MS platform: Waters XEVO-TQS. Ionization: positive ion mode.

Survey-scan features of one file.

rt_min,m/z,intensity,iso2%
5.42,87.255,1.3e7,-
5.52,87.191,1.5e7,-
5.52,86.806,1.4e7,-
5.56,86.871,1.4e7,-
5.59,87.127,1.5e7,-
5.62,86.742,1.4e7,-
5.66,86.550,1.0e7,-
5.76,86.614,1.2e7,-
5.90,118.252,1.4e7,-
5.93,117.739,1.2e7,-
5.96,117.867,1.5e7,-
6.03,86.935,1.6e7,-
6.03,118.060,1.6e7,-
6.03,87.063,1.4e7,-
6.10,117.995,1.3e7,-
6.10,562.566,1.1e7,-
6.10,117.675,1.1e7,-
6.13,562.822,1.0e7,-
6.17,118.124,1.5e7,-
6.20,118.316,1.3e7,-
6.20,117.803,1.3e7,-
6.24,86.678,1.2e7,-
6.27,562.438,1.0e7,-
6.30,118.188,1.4e7,-
6.30,117.931,1.3e7,-
6.34,562.310,1.1e7,-
6.34,118.380,1.0e7,-
6.37,584.590,1.1e7,-
6.44,584.910,1.1e7,-
6.47,87.319,1.2e7,-
6.51,584.462,1.1e7,-
6.51,584.526,1.0e7,-
6.64,584.334,1.0e7,-
6.64,606.678,1.0e7,-
6.68,628.382,9.8e6,-
6.71,606.486,1.1e7,-
6.71,143.100,1.0e7,-
6.81,142.972,1.0e7,-
6.88,606.742,9.9e6,-
6.92,142.908,1.1e7,-
6.95,348.909,1.2e7,-
6.98,327.586,2.0e7,-
6.98,345.451,1.4e7,-
6.98,326.626,1.2e7,-
6.98,328.163,1.0e7,-
6.98,372.472,1.0e7,-
6.98,349.229,9.9e6,-
7.02,344.234,8.2e7,-
7.02,344.170,8.2e7,-
7.02,344.042,8.2e7,-
7.02,344.298,8.1e7,-
7.02,343.914,8.0e7,-
7.02,343.978,7.9e7,-
7.02,344.106,7.6e7,-
7.02,344.363,7.1e7,-
7.02,343.850,7.1e7,-
7.02,343.786,6.2e7,-
7.02,344.491,6.2e7,-
7.02,344.555,5.5e7,-
7.02,327.266,4.1e7,-
7.02,344.619,3.8e7,-
7.02,327.394,3.6e7,-
7.02,343.658,3.3e7,-
7.02,326.818,3.2e7,-
7.02,344.683,3.1e7,-
7.02,344.747,2.3e7,-
7.02,326.690,2.1e7,-
7.02,344.811,2.0e7,-
7.02,345.259,1.5e7,-
7.02,345.067,1.5e7,-
7.02,345.131,1.4e7,-
7.02,348.845,1.3e7,-
7.02,345.003,1.3e7,-
7.02,345.387,1.3e7,-
7.02,349.357,1.3e7,-
7.02,349.037,1.2e7,-
7.02,349.293,1.1e7,-
7.02,142.844,9.9e6,-
7.05,344.427,6.9e7,-
7.05,343.722,5.3e7,-
7.05,327.138,4.2e7,-
7.05,327.202,4.0e7,-
7.05,327.074,3.9e7,-
7.05,326.946,3.8e7,-
7.05,327.458,3.2e7,-
7.05,326.754,2.6e7,-
7.05,344.875,1.4e7,-
7.05,345.515,1.2e7,-
7.09,327.330,3.8e7,-
7.09,327.010,3.6e7,-
7.09,326.882,3.4e7,-
7.09,327.522,2.7e7,-
7.09,344.939,1.5e7,-
7.09,327.650,1.4e7,-
7.09,345.195,1.4e7,-
7.09,372.280,1.1e7,-
7.09,327.843,1.1e7,-
7.09,143.292,1.0e7,-
7.09,143.164,9.9e6,-
7.12,239.028,1.6e7,-
7.12,239.093,1.5e7,-
7.12,239.157,1.4e7,-
7.12,239.221,1.4e7,-
7.12,345.323,1.3e7,-
7.12,239.349,1.3e7,-
7.12,238.708,1.2e7,-
7.12,238.772,1.1e7,-
7.15,100.128,4.2e7,-
7.15,99.999,3.9e7,-
7.15,100.064,3.8e7,-
7.15,100.256,3.7e7,-
7.15,99.871,3.6e7,-
7.15,99.935,3.5e7,-
7.15,100.192,3.4e7,-
7.15,99.807,3.3e7,-
7.15,99.679,3.2e7,-
7.15,100.320,3.1e7,-
7.15,99.743,3.0e7,-
7.15,99.615,2.7e7,-
7.15,238.964,1.5e7,-
7.15,239.285,1.4e7,-
7.15,238.900,1.4e7,-
7.15,238.836,1.2e7,-
7.15,239.477,1.0e7,-
7.22,349.165,1.1e7,-
7.22,110.823,1.1e7,-
7.22,349.101,1.0e7,-
7.22,365.044,1.0e7,-
7.32,158.597,1.0e7,-
7.36,131.188,1.1e7,-
7.39,98.526,1.0e7,-
7.39,131.252,9.9e6,-
7.39,127.986,9.7e6,-
7.53,378.747,1.3e7,-
7.53,379.195,1.1e7,-
7.53,59.267,9.7e6,-
7.56,367.029,1.6e7,-
7.56,299.989,1.3e7,-
7.56,299.925,1.2e7,-
7.56,110.759,1.1e7,-
7.56,110.823,1.0e7,-
7.60,367.221,1.6e7,-
7.60,366.837,1.5e7,-
7.60,300.309,1.3e7,-
7.60,300.053,1.2e7,-
7.60,118.316,1.0e7,-
7.63,383.293,4.0e7,-
7.63,382.716,3.1e7,-
7.63,382.652,2.8e7,-
7.63,367.157,1.6e7,-
7.63,130.932,1.2e7,-
7.63,111.079,1.1e7,-
7.63,490.282,1.1e7,-
7.63,131.060,1.1e7,-
7.66,383.165,3.9e7,-
7.66,382.844,3.7e7,-
7.66,383.357,3.3e7,-
7.66,377.594,2.5e7,-
7.66,382.588,2.1e7,-
7.66,383.613,1.4e7,-
7.66,131.124,1.2e7,-
7.70,378.426,4.6e7,-
7.70,406.023,3.2e7,-
7.70,405.959,3.0e7,-
7.70,362.675,1.2e7,-
7.70,379.259,1.1e7,-
7.70,111.207,1.0e7,-
7.73,378.490,3.8e7,-
7.73,362.291,3.6e7,-
7.73,382.780,3.5e7,-
7.73,406.279,3.3e7,-
7.73,405.895,3.1e7,-
7.73,406.087,3.1e7,-
7.73,406.407,2.7e7,-
7.73,406.535,2.2e7,-
7.73,390.400,2.0e7,-
7.73,405.639,1.9e7,-
7.73,367.285,1.3e7,-
7.73,361.587,1.2e7,-
7.73,125.040,1.1e7,-
7.77,362.163,4.1e7,-
7.77,362.227,3.9e7,-
7.77,361.971,3.8e7,-
7.77,362.419,3.0e7,-
7.77,406.343,2.9e7,-
7.77,405.831,2.7e7,-
7.77,405.703,2.4e7,-
7.77,366.901,1.6e7,-
7.77,366.965,1.6e7,-
7.77,362.611,1.5e7,-
7.77,367.349,1.4e7,-
7.77,366.709,1.1e7,-
7.77,111.143,1.1e7,-
7.77,382.524,1.1e7,-
7.77,130.548,1.0e7,-
7.77,443.159,1.0e7,-
7.77,383.677,9.7e6,-
7.80,378.042,6.0e7,-
7.80,378.170,5.8e7,-
7.80,378.298,5.7e7,-
7.80,377.850,5.6e7,-
7.80,377.786,5.0e7,-
7.80,378.362,4.9e7,-
7.80,377.722,4.7e7,-
7.80,382.908,4.1e7,-
7.80,377.658,3.7e7,-
7.80,361.843,3.4e7,-
7.80,361.715,2.5e7,-
7.80,383.485,2.2e7,-
7.80,361.651,2.2e7,-
7.80,283.276,2.2e7,-
7.80,378.618,2.1e7,-
7.80,283.340,2.1e7,-
7.80,282.892,2.1e7,-
7.80,390.208,2.0e7,-
7.80,283.212,2.0e7,-
7.80,328.227,1.9e7,-
7.80,282.828,1.9e7,-
7.80,328.291,1.8e7,-
7.80,390.272,1.8e7,-
7.80,390.016,1.8e7,-
7.80,389.888,1.8e7,-
7.80,389.824,1.7e7,-
7.80,183.829,1.7e7,-
7.80,328.419,1.7e7,-
7.80,283.468,1.6e7,-
7.80,383.549,1.6e7,-
7.80,328.483,1.6e7,-
7.80,300.245,1.5e7,-
7.80,379.003,1.1e7,-
7.80,378.875,9.9e6,-
7.83,378.106,6.3e7,-
7.83,378.234,6.0e7,-
7.83,377.978,5.6e7,-
7.83,377.914,5.3e7,-
7.83,362.099,4.3e7,-
7.83,382.972,4.1e7,-
7.83,362.035,3.9e7,-
7.83,383.037,3.9e7,-
7.83,383.229,3.8e7,-
7.83,383.101,3.8e7,-
7.83,361.907,3.6e7,-
7.83,406.151,3.5e7,-
7.83,406.215,3.4e7,-
7.83,361.779,3.2e7,-
7.83,378.555,3.0e7,-
7.83,383.421,2.9e7,-
7.83,362.483,2.8e7,-
7.83,406.471,2.6e7,-
7.83,405.767,2.6e7,-
7.83,283.148,2.3e7,-
7.83,328.035,2.2e7,-
7.83,283.084,2.2e7,-
7.83,328.163,2.1e7,-
7.83,327.971,2.1e7,-
7.83,327.907,1.9e7,-
7.83,328.099,1.9e7,-
7.83,184.149,1.9e7,-
7.83,390.144,1.9e7,-
7.83,390.336,1.9e7,-
7.83,378.683,1.9e7,-
7.83,390.080,1.9e7,-
7.83,283.020,1.9e7,-
7.83,282.956,1.8e7,-
7.83,282.764,1.8e7,-
7.83,406.599,1.8e7,-
7.83,327.843,1.7e7,-
7.83,300.117,1.7e7,-
7.83,367.093,1.6e7,-
7.83,327.779,1.6e7,-
7.83,282.700,1.6e7,-
7.83,389.952,1.6e7,-
7.83,390.464,1.4e7,-
7.83,184.469,1.4e7,-
7.83,328.547,1.3e7,-
7.83,390.528,1.3e7,-
7.83,300.373,1.3e7,-
7.83,366.773,1.3e7,-
7.83,389.696,1.2e7,-
7.83,300.501,1.1e7,-
7.83,406.663,1.1e7,-
7.83,379.131,1.1e7,-
7.83,406.727,1.0e7,-
7.83,328.611,1.0e7,-
7.87,362.355,3.3e7,-
7.87,328.355,2.2e7,-
7.87,184.213,2.1e7,-
7.87,362.547,2.1e7,-
7.87,184.277,2.1e7,-
7.87,183.957,2.0e7,-
7.87,184.021,1.8e7,-
7.87,184.405,1.6e7,-
7.87,183.765,1.6e7,-
7.87,389.760,1.5e7,-
7.87,183.701,1.5e7,-
7.87,162.632,1.1e7,-
7.90,184.341,2.0e7,-
7.90,184.085,1.9e7,-
7.90,327.715,1.6e7,-
7.90,130.740,1.0e7,-
7.94,183.893,1.9e7,-
7.94,418.636,1.3e7,-
7.97,130.612,1.1e7,-
7.97,407.559,1.1e7,-
7.97,278.986,9.7e6,-
8.00,418.252,2.1e7,-
8.00,417.932,2.1e7,-
8.00,418.508,2.0e7,-
8.00,418.572,1.6e7,-
8.00,423.054,1.1e7,-
8.00,130.868,1.1e7,-
8.04,418.188,2.3e7,-
8.04,418.060,2.0e7,-
8.04,418.444,1.9e7,-
8.04,417.804,1.9e7,-
8.04,417.996,1.9e7,-
8.04,188.247,9.9e6,-
8.07,418.380,2.1e7,-
8.07,124.912,1.1e7,-
8.07,496.108,1.1e7,-
8.07,188.183,1.1e7,-
8.07,158.726,9.9e6,-
8.07,125.104,9.8e6,-
8.11,418.124,2.0e7,-
8.11,418.316,2.0e7,-
8.11,417.740,1.2e7,-
8.11,124.976,1.1e7,-
8.11,130.420,1.1e7,-
8.11,125.168,1.1e7,-
8.11,127.922,1.0e7,-
8.14,417.868,1.8e7,-
8.14,128.947,1.2e7,-
8.17,150.400,1.0e7,-
8.21,422.798,1.3e7,-
8.21,130.996,1.2e7,-
8.21,158.918,9.9e6,-
8.21,205.281,9.8e6,-
8.24,111.271,1.8e7,-
8.24,111.335,1.7e7,-
8.28,110.823,1.8e7,-
8.28,110.951,1.8e7,-
8.28,110.695,1.6e7,-
8.28,110.631,1.3e7,-
8.28,138.873,1.2e7,-
8.28,110.567,1.1e7,-
8.28,496.044,1.1e7,-
8.28,423.182,1.0e7,-
8.31,111.015,2.2e7,-
8.31,111.143,2.1e7,-
8.31,240.373,2.0e7,-
8.31,240.053,2.0e7,-
8.31,239.797,1.7e7,-
8.31,240.437,1.6e7,-
8.31,239.733,1.5e7,-
8.31,344.875,1.1e7,-
8.31,98.847,1.1e7,-
8.34,111.207,2.2e7,-
8.34,239.925,2.1e7,-
8.34,239.989,2.0e7,-
8.34,240.181,2.0e7,-
8.34,240.117,2.0e7,-
8.34,110.887,1.8e7,-
8.34,110.759,1.8e7,-
8.34,111.399,1.4e7,-
8.34,345.195,1.1e7,-
8.38,111.079,2.2e7,-
8.38,240.245,2.0e7,-
8.38,239.861,1.9e7,-
8.38,239.669,1.2e7,-
8.38,450.586,1.1e7,-
8.38,422.862,1.0e7,-
8.41,240.309,1.8e7,-
8.41,240.501,1.4e7,-
8.41,419.661,1.3e7,-
8.41,129.779,1.3e7,-
8.41,128.883,1.2e7,-
8.41,163.336,1.1e7,-
8.41,130.740,1.1e7,-
8.41,205.217,1.0e7,-
8.45,138.937,1.3e7,-
8.45,128.050,1.2e7,-
8.45,496.108,1.2e7,-
8.45,496.301,1.2e7,-
8.48,450.522,1.2e7,-
8.48,138.809,1.2e7,-
8.48,58.627,1.1e7,-
8.51,216.872,1.5e7,-
8.51,59.203,1.4e7,-
8.51,217.320,1.4e7,-
8.51,217.384,1.3e7,-
8.51,405.703,1.1e7,-
8.55,217.128,1.8e7,-
8.55,217.000,1.6e7,-
8.55,216.744,1.5e7,-
8.55,249.402,1.4e7,-
8.55,406.407,1.2e7,-
8.55,341.993,1.1e7,-
8.58,388.223,1.3e8,-
8.58,388.159,1.3e8,-
8.58,388.095,1.3e8,-
